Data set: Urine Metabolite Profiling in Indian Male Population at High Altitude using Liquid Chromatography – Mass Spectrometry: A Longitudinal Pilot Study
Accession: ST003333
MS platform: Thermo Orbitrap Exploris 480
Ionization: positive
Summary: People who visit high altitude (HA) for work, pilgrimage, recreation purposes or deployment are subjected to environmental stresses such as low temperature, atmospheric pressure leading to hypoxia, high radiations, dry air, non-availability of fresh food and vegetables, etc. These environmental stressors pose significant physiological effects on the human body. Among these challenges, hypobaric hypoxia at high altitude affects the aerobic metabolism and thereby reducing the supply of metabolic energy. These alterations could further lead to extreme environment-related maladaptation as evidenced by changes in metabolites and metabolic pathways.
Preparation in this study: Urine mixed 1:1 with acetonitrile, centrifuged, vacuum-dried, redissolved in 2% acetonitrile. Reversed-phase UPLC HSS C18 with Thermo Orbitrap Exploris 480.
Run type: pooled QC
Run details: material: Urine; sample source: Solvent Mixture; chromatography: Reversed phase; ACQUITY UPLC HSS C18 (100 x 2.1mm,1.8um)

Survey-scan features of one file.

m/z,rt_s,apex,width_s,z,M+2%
528.3176,442,1.1e7,4,-,-
518.2965,442,7.5e6,6,1,-
318.1740,442,6.1e6,5,-,-
511.2911,442,5.1e6,4,-,-
384.1849,442,4.6e6,5,-,-
386.2909,442,3.9e6,8,-,-
571.3236,442,3.5e6,6,-,-
315.1960,442,3.0e6,7,-,-
281.1752,442,2.9e6,68,-,-
299.2376,442,1.7e6,4,-,-
354.1013,443,1.5e7,6,1,-
229.1261,443,1.4e7,3,-,-
406.2081,443,1.1e7,7,1,-
359.2569,443,5.5e6,5,-,-
548.3077,443,5.5e6,9,-,-
273.1701,443,4.9e6,6,-,-
398.2003,443,4.5e6,4,-,-
352.2126,443,3.9e6,4,-,-
161.1328,443,2.8e6,19,-,-
517.3022,443,2.6e6,16,-,-
162.0222,443,2.2e6,4,-,-
602.3545,444,1.2e7,5,1,-
629.3901,444,9.4e6,5,1,-
163.0756,444,8.3e6,4,-,-
438.2343,444,7.8e6,4,-,-
643.3814,444,6.7e6,4,-,-
321.1816,444,6.1e6,5,-,-
373.2228,444,3.0e6,11,-,-
516.2451,444,2.7e6,8,-,-
262.1840,444,2.1e6,5,-,-
495.2235,445,1.4e7,4,-,-
572.2711,445,1.1e7,4,-,-
253.1804,445,6.0e6,5,-,-
319.1910,445,4.8e6,5,-,-
318.1379,445,4.6e6,5,-,-
513.2342,445,4.0e6,4,-,-
287.2375,445,3.1e6,7,-,-
373.2744,445,3.0e6,9,-,-
586.3596,445,2.3e6,4,-,-
567.3175,445,2.2e6,6,-,-
379.2486,445,1.9e6,29,-,-
626.3542,446,8.4e6,5,1,-
382.2597,446,7.6e6,10,1,-
428.3016,446,6.1e6,5,-,-
532.3128,446,4.7e6,7,1,-
311.1971,446,4.6e6,4,-,-
135.0807,446,4.3e6,4,-,-
433.2593,446,4.2e6,4,-,-
682.3630,446,3.9e6,6,-,-
269.2269,446,2.9e6,7,-,-
179.1434,446,2.9e6,8,-,-
463.2702,446,2.7e6,5,-,-
315.1345,446,2.2e6,9,-,-
298.1841,447,1.2e7,6,-,-
445.2442,447,8.9e6,5,-,-
274.2382,447,7.8e6,4,-,-
555.3285,447,7.4e6,4,-,-
431.1687,447,6.5e6,5,1,-
318.2103,447,6.3e6,7,-,-
530.3335,447,4.7e6,6,-,-
477.2857,447,3.4e6,4,-,-
523.2869,447,3.2e6,5,-,-
485.2371,447,2.4e6,8,-,-
269.2116,447,2.4e6,15,-,-
427.2335,447,2.3e6,13,-,-
466.1981,447,2.2e6,6,-,-
320.1533,447,2.2e6,5,-,-
226.1442,447,1.9e6,5,-,-
340.1948,447,1.8e6,4,-,-
215.1435,448,1.2e7,5,-,-
219.1748,448,1.1e7,7,1,-
405.2645,448,7.9e6,4,-,-
119.0857,448,7.5e6,5,-,-
466.3174,448,7.2e6,4,1,-
417.2130,448,6.8e6,5,-,-
251.2011,448,3.4e6,9,-,-
454.2447,448,2.6e6,4,-,-
449.2224,448,2.5e6,4,-,-
430.2962,448,2.3e6,6,-,-
334.1690,448,2.2e6,8,-,-
187.1485,448,1.9e6,8,-,-
436.2551,449,1.2e7,10,1,-
428.2289,449,1.2e7,7,1,-
434.2394,449,7.0e6,21,1,-
485.2141,449,6.9e6,4,-,-
241.1803,449,6.1e6,6,-,-
249.1854,449,5.3e6,11,-,-
502.2659,449,3.5e6,5,-,-
337.2129,449,3.2e6,4,-,-
568.3492,449,3.2e6,4,-,-
121.1014,449,2.9e6,6,-,-
395.2073,449,2.2e6,13,-,-
396.2237,449,2.1e6,4,-,-
439.1960,449,2.0e6,26,-,-
311.1859,449,1.8e6,21,-,-
448.3069,449,1.8e6,6,-,-
323.1972,450,1.7e7,6,1,-
356.2439,450,1.6e7,5,-,-
487.2296,450,8.2e6,6,1,-
646.4171,450,8.1e6,4,1,-
